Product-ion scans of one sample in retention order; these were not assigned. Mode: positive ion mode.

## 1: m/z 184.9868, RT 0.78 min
84.9577 : 37.0; 86.0941 : 37.0; 111.0480 : 52.7; 116.9731 : 44.2; 117.9799 : 78.2; 124.0766 : 38.8; 125.9868 : 63.0; 126.0979 : 43.6; 140.9991 : 38.8; 159.9697 : 47.3; 161.9727 : 86.1; 162.0113 : 46.7; 163.9459 : 37.0; 181.9507 : 100.0

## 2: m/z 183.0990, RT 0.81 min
80.9451 : 22.8; 97.9677 : 47.1; 118.9591 : 19.4; 119.9783 : 19.4; 125.9831 : 26.2; 129.0553 : 21.3; 137.0257 : 27.8; 141.9620 : 58.5; 143.9631 : 22.8; 155.9490 : 19.8; 159.9705 : 100.0; 160.9683 : 22.8; 175.9796 : 21.3; 183.0990 : 60.1

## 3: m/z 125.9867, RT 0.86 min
79.0176 : 38.6; 84.9600 : 100.0; 85.0364 : 20.5; 99.0857 : 42.0; 113.8815 : 45.5; 115.0280 : 70.5

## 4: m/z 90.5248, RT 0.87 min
78.8602 : 24.3; 79.0179 : 100.0; 79.1023 : 6.6; 79.3129 : 33.8; 79.3359 : 29.4; 79.4386 : 27.2; 88.0228 : 68.4; 88.5218 : 25.7; 90.5272 : 59.6

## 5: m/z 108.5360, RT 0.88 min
96.5099 : 70.2; 97.5125 : 56.4; 97.9941 : 31.9; 98.5131 : 100.0

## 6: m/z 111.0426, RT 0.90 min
79.0192 : 15.3; 87.0020 : 10.6; 88.0231 : 44.1; 90.0153 : 8.7; 94.0356 : 9.1; 97.0263 : 25.1; 99.0124 : 13.9; 99.0322 : 2.7; 99.9643 : 10.8; 111.0449 : 100.0

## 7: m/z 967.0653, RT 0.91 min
227.9383 : 21.9; 229.0713 : 21.0; 230.9166 : 14.8; 254.0555 : 15.5; 282.8715 : 17.7; 321.9366 : 15.5; 554.0221 : 19.4; 565.9485 : 15.2; 772.5576 : 21.3; 789.9916 : 41.9; 921.7446 : 16.8; 922.0013 : 100.0; 922.2034 : 15.5; 923.0025 : 65.8

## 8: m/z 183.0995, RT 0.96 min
95.0874 : 13.7; 97.0321 : 20.5; 97.9679 : 42.0; 113.9616 : 27.0; 123.9633 : 13.2; 129.9782 : 15.9; 140.9821 : 14.8; 141.9601 : 57.1; 143.9938 : 14.3; 146.9890 : 14.0; 159.9692 : 63.6; 160.0094 : 17.2; 164.9486 : 14.3; 183.0986 : 100.0

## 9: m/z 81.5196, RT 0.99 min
76.8201 : 93.6; 79.0174 : 100.0

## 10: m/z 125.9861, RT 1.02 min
84.0398 : 9.8; 84.9592 : 100.0; 93.0202 : 74.5; 99.0795 : 38.2; 106.9399 : 16.7; 108.9850 : 55.9; 115.0298 : 46.1

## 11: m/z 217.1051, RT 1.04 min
126.9806 : 52.2; 131.9893 : 72.9; 143.9982 : 54.1; 158.0783 : 54.9; 176.9270 : 51.4; 177.9492 : 41.4; 178.9877 : 48.7; 181.0819 : 51.4; 187.0809 : 54.9; 193.0119 : 67.6; 194.9450 : 100.0; 199.9509 : 46.9; 200.0915 : 46.9; 217.1037 : 74.8

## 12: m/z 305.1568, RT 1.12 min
185.1257 : 48.3; 199.0610 : 57.1; 200.0750 : 51.7; 200.1284 : 49.4; 201.9325 : 48.3; 206.0299 : 56.1; 231.1702 : 65.9; 238.0789 : 78.0; 240.8458 : 48.3; 245.0697 : 100.0; 261.0780 : 52.7; 263.0767 : 50.5; 266.1426 : 60.4; 303.1446 : 60.4

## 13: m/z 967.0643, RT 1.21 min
453.9486 : 22.1; 471.3614 : 20.4; 545.9562 : 19.6; 715.8950 : 24.7; 716.8795 : 22.6; 789.9857 : 18.7; 828.4523 : 20.8; 833.0538 : 20.8; 880.2242 : 20.8; 922.0097 : 100.0; 923.0184 : 45.9; 924.0073 : 19.6; 945.9070 : 17.4; 951.0811 : 17.9

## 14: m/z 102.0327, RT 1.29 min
79.0161 : 77.7; 88.0215 : 100.0; 88.0735 : 4.3; 91.0217 : 4.6; 97.0287 : 21.4; 99.9822 : 2.3; 100.0319 : 13.9

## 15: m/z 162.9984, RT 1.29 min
84.9575 : 38.4; 99.0085 : 27.1; 122.0230 : 36.4; 129.0551 : 43.7; 130.0576 : 24.5; 139.9816 : 100.0; 140.9846 : 29.2; 142.0252 : 47.7; 143.9950 : 29.2; 144.9928 : 33.1; 145.0144 : 25.2; 149.9835 : 39.7; 157.0008 : 34.4; 162.9945 : 73.5

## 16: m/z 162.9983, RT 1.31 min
84.9575 : 28.8; 116.9680 : 52.0; 117.9376 : 26.4; 121.9703 : 31.2; 127.0527 : 56.8; 133.0311 : 42.4; 139.9824 : 100.0; 140.9878 : 60.8; 142.0205 : 32.8; 143.9962 : 25.6; 144.9978 : 38.4; 145.9977 : 28.0; 151.9917 : 43.2; 159.9692 : 43.2

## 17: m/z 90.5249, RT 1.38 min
79.0180 : 100.0; 88.0216 : 100.0; 88.0699 : 29.4

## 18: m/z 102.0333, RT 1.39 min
79.0158 : 13.3; 84.9570 : 32.6; 88.0209 : 100.0; 97.0281 : 84.4; 100.0281 : 48.1

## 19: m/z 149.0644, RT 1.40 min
87.0262 : 37.2; 88.0475 : 43.8; 88.9509 : 33.1; 102.0546 : 53.7; 120.0240 : 43.0; 129.9013 : 70.3; 130.9640 : 33.9; 131.9350 : 45.5; 132.0026 : 100.0; 135.0661 : 37.2; 143.1055 : 50.4; 149.0671 : 4.1

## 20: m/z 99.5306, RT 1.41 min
79.0158 : 100.0; 88.0213 : 48.0; 97.0252 : 52.0

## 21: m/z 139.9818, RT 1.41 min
80.9450 : 14.7; 82.0250 : 42.3; 97.9943 : 17.6; 98.9548 : 22.5; 109.0372 : 16.9; 115.9660 : 14.3; 116.0089 : 15.6; 116.9661 : 34.2; 116.9982 : 13.0; 121.9751 : 18.6; 126.9630 : 14.3; 126.9878 : 20.5; 129.0280 : 23.4; 139.9825 : 100.0

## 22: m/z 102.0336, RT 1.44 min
79.0168 : 100.0; 84.9594 : 20.4; 88.0216 : 92.2; 89.0232 : 23.6; 90.9288 : 7.7; 91.0293 : 12.3; 97.0291 : 44.4; 100.0280 : 24.6

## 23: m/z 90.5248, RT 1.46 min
79.0169 : 100.0; 79.9304 : 15.3; 87.9933 : 43.8; 88.0224 : 91.3; 88.0903 : 4.4

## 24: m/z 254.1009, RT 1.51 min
165.0510 : 54.2; 172.0942 : 65.4; 194.0860 : 60.7; 197.0777 : 39.3; 208.9833 : 61.7; 211.8962 : 35.5; 219.1168 : 37.4; 223.1078 : 60.7; 228.0036 : 67.3; 231.0197 : 36.5; 237.2194 : 41.1; 239.1441 : 100.0; 240.9206 : 34.6; 254.0974 : 82.2

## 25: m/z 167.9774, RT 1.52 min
84.9608 : 25.7; 91.0541 : 13.3; 113.1044 : 12.6; 116.9672 : 23.4; 121.9740 : 18.7; 125.0840 : 12.6; 125.9916 : 24.5; 126.9499 : 14.5; 141.9520 : 15.2; 144.0011 : 16.8; 144.9594 : 23.4; 148.9751 : 12.6; 149.9694 : 25.0; 167.9758 : 100.0

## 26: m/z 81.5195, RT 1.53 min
78.4637 : 6.8; 79.0166 : 100.0

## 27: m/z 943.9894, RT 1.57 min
125.0306 : 42.1; 183.1030 : 36.5; 209.0840 : 53.3; 472.7272 : 45.8; 563.8470 : 43.9; 566.0964 : 48.6; 596.1008 : 33.6; 674.7826 : 58.0; 737.7861 : 39.3; 745.2573 : 59.8; 758.9044 : 52.3; 816.0539 : 40.2; 885.7258 : 47.7; 943.9930 : 100.0

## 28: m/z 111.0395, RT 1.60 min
77.9976 : 35.5; 79.0141 : 9.9; 87.0021 : 33.1; 88.0251 : 100.0; 91.0274 : 56.2; 97.0284 : 47.1; 99.0106 : 49.6; 99.9307 : 9.9; 100.0322 : 48.8; 111.0415 : 38.8

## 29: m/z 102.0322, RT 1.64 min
79.0154 : 40.9; 84.9597 : 21.3; 84.9723 : 23.2; 88.0232 : 100.0; 92.1024 : 10.2; 97.0288 : 46.9; 100.0281 : 18.5

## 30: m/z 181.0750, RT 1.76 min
95.9716 : 23.2; 97.9671 : 17.2; 111.9694 : 20.2; 120.0544 : 19.5; 123.0751 : 16.5; 128.9489 : 19.8; 130.9866 : 21.0; 133.9729 : 19.5; 139.9783 : 18.3; 141.9607 : 62.2; 145.0144 : 16.5; 157.9788 : 24.7; 159.9687 : 44.6; 181.0744 : 100.0

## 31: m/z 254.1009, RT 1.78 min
88.0436 : 37.6; 151.1032 : 35.3; 168.0760 : 61.8; 172.0970 : 100.0; 181.1038 : 31.8; 201.0128 : 32.3; 208.9973 : 30.6; 210.2495 : 28.2; 214.0052 : 34.1; 219.1270 : 29.4; 232.0783 : 32.3; 235.9713 : 42.4; 236.9010 : 30.6; 254.1036 : 70.6

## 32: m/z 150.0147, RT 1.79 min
78.9398 : 4.6; 110.0026 : 50.9; 121.0257 : 38.9; 126.9967 : 31.5; 128.0249 : 38.9; 131.9760 : 42.6; 132.0054 : 46.3; 132.0879 : 35.2; 150.0126 : 100.0

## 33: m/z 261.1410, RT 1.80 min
96.0865 : 71.8; 121.0322 : 63.5; 132.1031 : 76.5; 143.9991 : 68.2; 198.1149 : 61.2; 202.0485 : 64.7; 203.0303 : 100.0; 207.9609 : 84.7; 213.1218 : 64.7; 219.9530 : 64.7; 224.0200 : 75.3; 229.1465 : 70.6; 244.1122 : 76.5; 247.9261 : 63.5

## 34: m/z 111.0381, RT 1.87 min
79.0157 : 31.9; 87.0032 : 28.9; 88.0223 : 100.0; 89.0201 : 34.8; 97.0066 : 29.9; 97.0267 : 35.8; 99.0084 : 28.4; 99.9225 : 12.7; 100.0269 : 35.8

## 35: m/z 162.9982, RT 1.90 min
76.1037 : 21.4; 116.0791 : 19.8; 121.9730 : 22.9; 125.0901 : 16.4; 137.9845 : 20.6; 139.9828 : 100.0; 143.9934 : 42.7; 144.9876 : 19.8; 145.0403 : 13.0; 149.9782 : 29.8; 151.0344 : 16.8; 152.0574 : 31.7; 156.0750 : 13.4; 162.9944 : 16.8

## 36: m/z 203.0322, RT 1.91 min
139.0785 : 56.9; 142.0603 : 61.8; 143.9954 : 100.0; 144.9876 : 55.9; 145.0834 : 52.0; 159.0322 : 52.0; 161.9994 : 79.4; 162.9967 : 93.1; 180.0213 : 66.7; 180.9749 : 52.9; 181.9525 : 57.9; 184.0018 : 91.2; 187.0918 : 60.8; 189.1260 : 60.8

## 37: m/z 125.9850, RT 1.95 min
79.0138 : 27.8; 84.9629 : 86.1; 107.0283 : 81.9; 108.9954 : 100.0; 116.9807 : 45.8; 125.9857 : 52.8

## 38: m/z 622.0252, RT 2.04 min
168.0008 : 13.9; 204.9779 : 13.4; 230.9915 : 19.0; 269.9245 : 16.3; 309.9563 : 14.7; 311.9512 : 13.9; 358.0585 : 12.6; 395.8680 : 13.1; 411.9742 : 14.2; 490.4776 : 15.2; 493.3350 : 13.1; 542.0407 : 13.9; 555.5051 : 13.9; 622.0249 : 100.0

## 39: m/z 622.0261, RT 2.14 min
91.0383 : 35.7; 230.0826 : 25.1; 233.1356 : 25.1; 261.0612 : 23.4; 299.9296 : 22.0; 313.1986 : 23.4; 354.9368 : 22.5; 395.9586 : 24.2; 410.5021 : 22.5; 419.1310 : 23.4; 486.5836 : 30.8; 490.9395 : 32.2; 552.8367 : 22.5; 622.0270 : 100.0

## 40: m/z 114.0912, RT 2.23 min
96.0780 : 12.4; 114.0907 : 100.0

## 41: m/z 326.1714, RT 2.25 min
105.0731 : 39.3; 110.0693 : 26.2; 125.0570 : 29.1; 139.0553 : 26.7; 167.0182 : 27.2; 167.0439 : 27.7; 207.1474 : 26.2; 243.0851 : 30.1; 253.1546 : 29.1; 265.1319 : 27.7; 268.0730 : 29.1; 280.1651 : 100.0; 319.0109 : 27.7; 326.1723 : 88.3

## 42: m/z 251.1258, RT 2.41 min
98.9887 : 17.6; 127.0348 : 18.5; 133.9637 : 21.2; 149.0937 : 16.2; 171.1209 : 17.6; 180.1072 : 16.9; 190.9464 : 18.2; 194.1522 : 17.9; 199.0613 : 18.2; 202.0600 : 20.2; 217.1113 : 17.2; 232.9150 : 18.2; 235.2847 : 19.2; 251.1249 : 100.0

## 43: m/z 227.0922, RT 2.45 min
94.0685 : 58.9; 128.0790 : 52.7; 150.0250 : 58.1; 163.9671 : 53.6; 174.0279 : 52.7; 181.9718 : 53.6; 183.1135 : 63.4; 193.0927 : 54.4; 205.1067 : 58.1; 205.1808 : 52.7; 209.0802 : 52.7; 215.0915 : 60.7; 219.0459 : 54.4; 227.0906 : 100.0

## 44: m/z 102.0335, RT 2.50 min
79.0165 : 89.9; 88.0226 : 100.0; 88.0717 : 13.2; 88.0885 : 2.8; 90.1135 : 8.3; 91.0224 : 13.7; 91.0464 : 20.7; 92.0566 : 9.8; 93.9625 : 6.5; 97.0284 : 57.6; 100.0342 : 14.7; 100.0977 : 8.8

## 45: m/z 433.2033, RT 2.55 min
134.0901 : 14.3; 161.0547 : 8.9; 183.0943 : 8.9; 190.0845 : 14.1; 225.0417 : 8.4; 244.1959 : 10.0; 273.0666 : 8.8; 299.1837 : 9.4; 364.0393 : 8.7; 370.0498 : 9.2; 409.7101 : 10.7; 415.2566 : 9.7; 416.1839 : 8.2; 433.2054 : 100.0

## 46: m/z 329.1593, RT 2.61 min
107.0495 : 100.0; 109.0517 : 24.3; 146.0721 : 27.5; 149.0932 : 35.5; 173.0613 : 33.7; 193.0649 : 24.3; 205.0924 : 25.0; 228.9901 : 27.9; 233.1123 : 21.7; 237.1670 : 25.7; 256.1577 : 22.1; 270.1082 : 26.4; 275.1320 : 22.5; 295.1501 : 25.0

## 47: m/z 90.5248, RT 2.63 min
79.0162 : 100.0; 79.1872 : 4.2; 90.5272 : 62.7

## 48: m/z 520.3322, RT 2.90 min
130.0915 : 23.6; 135.1033 : 22.1; 157.0828 : 22.9; 163.0338 : 23.6; 177.1111 : 23.2; 181.1197 : 21.7; 260.1024 : 24.0; 313.0237 : 30.0; 403.1210 : 23.6; 433.1270 : 24.0; 457.6579 : 27.0; 462.0022 : 25.9; 518.2889 : 28.1; 520.3310 : 100.0

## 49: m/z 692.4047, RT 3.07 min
89.0573 : 17.0; 95.0873 : 9.7; 111.0450 : 19.0; 133.0859 : 17.6; 177.1178 : 19.8; 199.0962 : 14.6; 337.1954 : 9.2; 352.1882 : 10.2; 427.1479 : 10.8; 440.0184 : 10.2; 643.7604 : 10.8; 675.3844 : 39.8; 676.3928 : 20.3; 692.4046 : 100.0

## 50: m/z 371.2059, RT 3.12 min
102.0644 : 46.7; 130.0575 : 49.3; 133.0858 : 100.0; 137.0962 : 55.3; 149.1362 : 74.7; 163.0923 : 49.3; 166.0970 : 48.0; 170.1002 : 46.7; 191.1461 : 68.0; 193.1678 : 46.7; 197.1109 : 76.0; 211.1704 : 92.7; 219.1264 : 52.0; 348.1687 : 79.3

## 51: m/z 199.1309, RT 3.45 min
102.0945 : 16.3; 109.0038 : 16.0; 117.9504 : 20.4; 137.9625 : 16.3; 149.9833 : 17.0; 157.0166 : 20.4; 157.9936 : 15.3; 169.0489 : 16.3; 172.0895 : 18.0; 178.1220 : 18.4; 183.0513 : 21.8; 183.0916 : 17.0; 187.0404 : 26.5; 199.1313 : 100.0

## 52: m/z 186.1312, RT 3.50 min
102.0163 : 21.1; 113.0048 : 18.5; 127.0954 : 38.3; 133.0677 : 19.8; 143.9941 : 30.2; 145.0407 : 18.1; 146.1113 : 21.1; 149.9713 : 22.5; 162.0066 : 30.5; 163.1151 : 100.0; 164.1187 : 18.8; 167.9832 : 21.8; 181.1244 : 53.4; 186.1303 : 46.3

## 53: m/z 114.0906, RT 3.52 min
94.0086 : 7.2; 114.0903 : 100.0

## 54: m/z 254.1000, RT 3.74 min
95.0835 : 25.6; 138.1354 : 32.8; 156.0777 : 58.4; 172.0983 : 65.6; 175.0941 : 26.1; 184.1639 : 30.8; 191.1193 : 23.6; 194.1159 : 29.7; 213.9671 : 24.1; 215.0183 : 23.6; 232.1053 : 23.6; 239.1550 : 26.1; 250.9371 : 25.1; 254.0985 : 100.0

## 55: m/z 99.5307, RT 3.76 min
77.9957 : 35.3; 88.0224 : 46.4; 96.0125 : 33.3; 97.0290 : 100.0; 98.0178 : 35.3

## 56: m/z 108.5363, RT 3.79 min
87.0038 : 48.8; 96.0072 : 100.0; 98.0138 : 40.5; 106.0290 : 9.1

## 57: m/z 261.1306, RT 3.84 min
127.1062 : 14.7; 133.9726 : 15.3; 143.9935 : 17.1; 146.0430 : 15.3; 147.1165 : 13.8; 171.0009 : 16.2; 189.0414 : 17.7; 219.0807 : 17.1; 221.0449 : 15.6; 224.0822 : 22.4; 233.0662 : 15.6; 250.0904 : 14.4; 259.0738 : 13.5; 261.1290 : 100.0

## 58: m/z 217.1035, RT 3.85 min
149.0545 : 27.5; 149.0909 : 23.6; 155.1029 : 26.9; 158.9245 : 31.9; 172.0320 : 16.5; 172.0894 : 30.2; 176.9721 : 32.4; 194.1545 : 29.7; 203.1604 : 32.4; 206.0868 : 26.9; 207.0298 : 34.1; 211.0339 : 24.2; 214.0454 : 23.1; 217.1059 : 100.0

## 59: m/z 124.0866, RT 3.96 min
107.0572 : 12.7; 124.0862 : 100.0

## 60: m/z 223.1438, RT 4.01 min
107.0489 : 26.2; 139.9640 : 27.4; 141.9563 : 29.1; 156.9930 : 24.6; 159.9665 : 46.9; 163.1120 : 100.0; 164.1157 : 44.1; 165.0914 : 36.3; 171.0166 : 26.2; 177.1309 : 29.1; 181.0848 : 29.6; 183.0835 : 30.7; 200.0974 : 34.1; 213.0897 : 46.4

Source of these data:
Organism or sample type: Homo sapiens
Instrument: maXis
Study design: Skin swabs from Hadza people and from chimpanzees, plus environmental items such as repellents, were profiled by untargeted LC-MS/MS. The design compares skin of different body sites and species against control blanks.
Preparation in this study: Skin swabs extracted; C18 reversed-phase LC-MS/MS, positive mode, maXis qTOF.
Method: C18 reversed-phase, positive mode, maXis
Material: skin swab
Data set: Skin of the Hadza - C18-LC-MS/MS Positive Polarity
